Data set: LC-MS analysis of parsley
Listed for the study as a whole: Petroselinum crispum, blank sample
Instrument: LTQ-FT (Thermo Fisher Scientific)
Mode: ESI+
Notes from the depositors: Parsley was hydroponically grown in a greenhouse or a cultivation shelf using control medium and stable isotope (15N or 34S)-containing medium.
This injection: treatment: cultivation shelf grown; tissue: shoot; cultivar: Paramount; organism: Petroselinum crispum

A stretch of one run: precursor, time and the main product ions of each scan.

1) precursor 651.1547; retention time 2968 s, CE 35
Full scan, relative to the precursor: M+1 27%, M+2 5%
271.065	100
403.177	2
433.144	6
475.079	3
519.237	60
565.177	5

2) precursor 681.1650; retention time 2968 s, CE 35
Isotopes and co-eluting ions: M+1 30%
286.133	11
301.110	100
433.208	2
463.189	5
505.275	3
549.149	49
595.033	6
648.455	4

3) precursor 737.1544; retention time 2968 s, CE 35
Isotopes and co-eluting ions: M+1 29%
271.064	100
272.077	15
433.122	4
489.226	6
519.122	50
520.168	14
605.135	2
651.157	10
652.213	3
693.184	2
719.115	2

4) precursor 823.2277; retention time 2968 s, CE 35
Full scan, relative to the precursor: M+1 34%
271.093	70
433.081	8
475.229	3
519.147	100
557.197	2
575.347	5
805.204	2

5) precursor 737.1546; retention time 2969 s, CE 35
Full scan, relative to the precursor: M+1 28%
271.072	100
433.145	3
489.259	4
519.124	46
605.200	4
651.217	9

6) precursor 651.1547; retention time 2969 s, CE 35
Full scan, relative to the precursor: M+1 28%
271.037	100
403.286	2
433.183	6
475.258	3
519.120	60
565.270	4

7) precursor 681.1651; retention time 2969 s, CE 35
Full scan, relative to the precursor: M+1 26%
258.087	3
286.171	9
301.135	100
433.310	2
463.083	5
505.205	3
549.180	47
595.123	5
648.345	3

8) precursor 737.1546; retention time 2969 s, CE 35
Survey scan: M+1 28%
271.087	100
272.177	10
433.122	3
475.189	2
489.220	6
519.156	50
520.178	8
605.213	4
651.193	10
652.145	2
693.191	2
719.127	2

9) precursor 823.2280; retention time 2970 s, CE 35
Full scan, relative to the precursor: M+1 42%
271.064	66
433.137	8
475.275	2
519.150	100
575.227	8

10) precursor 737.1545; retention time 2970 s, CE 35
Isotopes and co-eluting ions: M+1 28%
271.083	100
433.056	3
489.238	5
519.133	44
605.259	8
651.258	9
719.234	2

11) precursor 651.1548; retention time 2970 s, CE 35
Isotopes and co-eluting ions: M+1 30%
271.065	100
403.245	2
433.173	5
475.286	3
519.142	59
565.225	6

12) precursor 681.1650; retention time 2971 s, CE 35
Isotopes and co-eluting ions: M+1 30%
258.038	3
286.138	10
301.092	100
433.201	2
463.236	4
505.090	3
549.218	53
595.183	6
648.360	3

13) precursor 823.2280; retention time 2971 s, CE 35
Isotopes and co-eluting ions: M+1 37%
271.063	66
433.221	8
475.254	3
519.165	100
575.401	9

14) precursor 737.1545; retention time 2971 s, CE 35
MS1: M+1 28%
271.063	100
272.150	13
433.098	4
475.193	2
489.222	5
519.158	46
520.273	10
605.183	11
606.165	3
651.158	9
652.209	3

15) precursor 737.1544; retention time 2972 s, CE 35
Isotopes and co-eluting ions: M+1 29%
271.062	100
433.198	3
475.199	2
489.247	5
519.246	44
605.252	16
651.272	8

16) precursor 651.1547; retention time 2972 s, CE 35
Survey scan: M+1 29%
271.068	100
433.161	6
475.078	3
519.243	65
565.190	6

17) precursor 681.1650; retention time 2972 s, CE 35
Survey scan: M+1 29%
258.143	2
286.111	10
301.167	100
433.157	2
463.110	4
505.136	4
549.145	47
595.113	5
648.521	3

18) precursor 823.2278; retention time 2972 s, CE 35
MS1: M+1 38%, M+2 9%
271.091	71
433.160	9
475.263	2
519.166	100
575.273	6

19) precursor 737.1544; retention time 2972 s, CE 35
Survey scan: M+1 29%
271.121	100
272.194	11
433.109	4
475.166	2
489.154	4
519.172	43
520.189	8
605.173	19
606.153	3
651.140	9
652.185	2
719.247	2

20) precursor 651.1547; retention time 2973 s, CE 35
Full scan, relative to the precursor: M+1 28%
271.065	100
433.137	5
475.265	3
519.214	59
565.201	5

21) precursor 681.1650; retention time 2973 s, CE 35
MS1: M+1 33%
258.168	3
286.137	9
301.090	100
433.228	3
463.171	5
505.231	3
549.142	51
595.240	5
648.440	4

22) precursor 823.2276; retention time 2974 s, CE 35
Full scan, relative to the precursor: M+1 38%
271.088	70
433.162	8
475.208	2
519.168	100
575.307	8
805.232	2

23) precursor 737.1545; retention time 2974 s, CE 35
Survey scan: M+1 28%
271.080	100
272.055	14
433.088	3
475.227	2
489.212	3
519.158	40
520.281	8
605.190	29
606.166	6
651.156	8

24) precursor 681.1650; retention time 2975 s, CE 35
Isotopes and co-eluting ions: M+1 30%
258.089	3
286.109	10
301.090	100
433.134	2
463.241	5
505.235	3
549.247	44
595.273	6
648.295	4

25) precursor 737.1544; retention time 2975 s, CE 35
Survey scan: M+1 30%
271.123	100
272.166	11
433.242	3
475.131	2
489.155	3
519.196	37
520.290	7
605.196	35
606.163	7
651.186	9
652.278	2

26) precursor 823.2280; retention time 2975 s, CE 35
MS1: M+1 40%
271.102	67
433.100	8
475.289	2
519.169	100
575.305	8

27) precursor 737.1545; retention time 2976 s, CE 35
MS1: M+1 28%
271.113	100
433.136	3
475.222	2
489.254	3
519.161	31
605.186	43
651.139	7

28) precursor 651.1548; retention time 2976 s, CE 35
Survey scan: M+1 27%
271.087	100
403.217	2
433.192	5
475.307	3
519.130	60
565.100	4

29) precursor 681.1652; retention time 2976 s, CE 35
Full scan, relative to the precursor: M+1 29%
258.179	2
286.056	10
301.102	100
433.105	2
463.170	5
505.170	4
549.122	49
595.150	5
648.390	4

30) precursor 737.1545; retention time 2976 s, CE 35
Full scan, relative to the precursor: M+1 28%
271.081	100
272.080	25
433.086	3
489.171	2
519.182	28
520.212	12
605.199	37
606.174	18
651.160	5
652.140	3
